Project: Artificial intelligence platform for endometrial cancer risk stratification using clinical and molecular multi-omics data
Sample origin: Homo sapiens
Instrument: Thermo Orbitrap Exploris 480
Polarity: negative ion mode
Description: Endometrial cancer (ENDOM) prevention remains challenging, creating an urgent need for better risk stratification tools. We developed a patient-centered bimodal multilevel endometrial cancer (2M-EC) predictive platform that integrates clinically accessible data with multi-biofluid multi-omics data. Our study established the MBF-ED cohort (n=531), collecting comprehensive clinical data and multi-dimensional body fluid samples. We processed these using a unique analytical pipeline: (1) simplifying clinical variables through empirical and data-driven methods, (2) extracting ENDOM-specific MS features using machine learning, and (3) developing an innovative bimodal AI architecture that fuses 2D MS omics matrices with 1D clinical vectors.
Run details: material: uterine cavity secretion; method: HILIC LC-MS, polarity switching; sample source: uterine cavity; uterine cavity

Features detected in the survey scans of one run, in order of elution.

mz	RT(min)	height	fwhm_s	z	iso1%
96.977	1.63	3.5e5	18	-	-
227.067	1.65	1.1e6	11	-	-
190.051	1.65	7.6e5	32	-	-
492.378	1.65	6.4e5	28	-	-
126.020	1.65	5.5e5	22	-	-
804.555	1.65	4.7e5	13	-	-
536.404	1.65	4.4e5	16	-	-
946.578	1.65	4.2e5	8	-	-
94.030	1.65	4.0e5	13	-	-
283.021	1.65	3.9e5	42	-	-
464.279	1.65	3.6e5	21	-	-
124.980	1.65	3.3e5	4	-	-
161.009	1.66	1.2e6	34	-	-
463.327	1.66	5.4e5	10	-	-
179.071	1.66	3.6e5	6	-	-
393.301	1.66	2.8e5	14	-	-
225.015	1.68	1.7e6	49	-	-
365.269	1.68	1.4e6	12	1	25
89.013	1.68	1.3e6	29	-	-
84.009	1.68	1.1e6	50	-	-
389.091	1.68	1.0e6	12	-	-
926.592	1.68	5.6e5	13	1	63
840.533	1.68	4.2e5	12	-	-
720.498	1.69	5.0e5	13	-	-
162.049	1.69	3.3e5	26	-	-
826.598	1.70	1.0e6	17	-	-
780.554	1.70	4.8e5	17	1	51
855.593	1.70	3.9e5	11	-	-
111.009	1.70	3.8e5	19	-	-
227.028	1.70	2.7e5	4	-	-
894.581	1.71	1.5e6	13	1	47
896.600	1.71	1.3e6	16	-	-
857.519	1.71	3.6e5	6	-	-
96.065	1.71	2.6e5	6	-	-
892.567	1.72	2.4e6	10	1	57
791.543	1.72	2.0e6	15	-	-
788.523	1.72	1.4e6	16	1	60
752.559	1.72	6.9e5	16	1	54
507.370	1.72	3.1e5	13	-	-
271.018	1.72	3.0e5	8	-	-
884.569	1.73	1.4e6	13	-	-
193.029	1.73	6.1e5	18	-	-
827.601	1.73	5.7e5	17	-	-
143.035	1.73	4.8e5	24	-	-
135.971	1.73	4.4e5	27	-	-
158.976	1.73	2.6e5	21	-	-
631.241	1.74	8.1e5	17	-	-
897.604	1.74	7.0e5	22	-	-
369.301	1.74	5.6e5	10	-	-
160.044	1.74	3.5e5	15	-	-
555.273	1.76	1.2e6	13	-	-
854.588	1.76	6.0e5	14	-	-
446.336	1.77	2.3e6	37	-	-
132.075	1.77	3.9e5	23	-	-
721.482	1.77	2.9e5	11	-	-
902.591	1.78	1.1e6	13	1	47
210.044	1.78	6.7e5	19	-	-
816.531	1.78	5.6e5	11	-	-
786.508	1.78	4.5e5	24	-	-
462.331	1.78	3.0e5	5	-	-
231.028	1.79	8.6e5	22	-	-
275.054	1.79	4.4e5	18	-	-
93.398	1.79	4.1e5	14	-	-
556.277	1.79	4.0e5	13	-	-
140.010	1.79	2.9e5	3	-	-
377.233	1.79	2.7e5	7	-	-
205.029	1.80	7.7e5	44	-	-
311.071	1.80	2.8e5	14	-	-
137.987	1.81	1.7e6	46	-	-
167.010	1.81	6.4e5	56	-	-
197.032	1.82	3.6e6	12	1	7
240.018	1.82	8.1e5	30	-	-
922.578	1.82	5.5e5	16	-	-
839.563	1.82	5.4e5	14	-	-
898.613	1.82	3.9e5	21	-	-
140.035	1.82	3.7e5	41	-	-
463.308	1.83	4.2e5	11	-	-
764.523	1.84	2.8e6	17	1	48
843.549	1.84	5.6e5	16	1	68
278.052	1.84	4.5e5	33	-	-
127.001	1.84	4.0e5	32	-	-
632.244	1.84	2.8e5	15	-	-
585.199	1.85	3.1e5	19	-	-
177.129	1.85	2.9e5	17	-	-
838.560	1.87	1.0e6	15	-	-
923.582	1.87	3.3e5	9	-	-
531.273	1.88	4.8e5	14	-	-
173.118	1.88	2.7e5	5	-	-
93.035	1.89	8.0e5	25	-	-
116.921	1.89	2.8e5	15	-	-
220.040	1.90	3.3e5	18	-	-
86.025	1.91	9.2e5	56	-	-
167.046	1.91	4.6e5	38	-	-
212.981	1.91	4.3e5	24	-	-
483.289	1.91	3.7e5	19	-	-
444.320	1.91	3.6e5	11	-	-
616.464	1.91	3.1e5	17	-	-
762.507	1.92	2.6e6	15	1	54
870.582	1.92	2.5e6	17	-	-
99.009	1.92	2.4e6	9	-	-
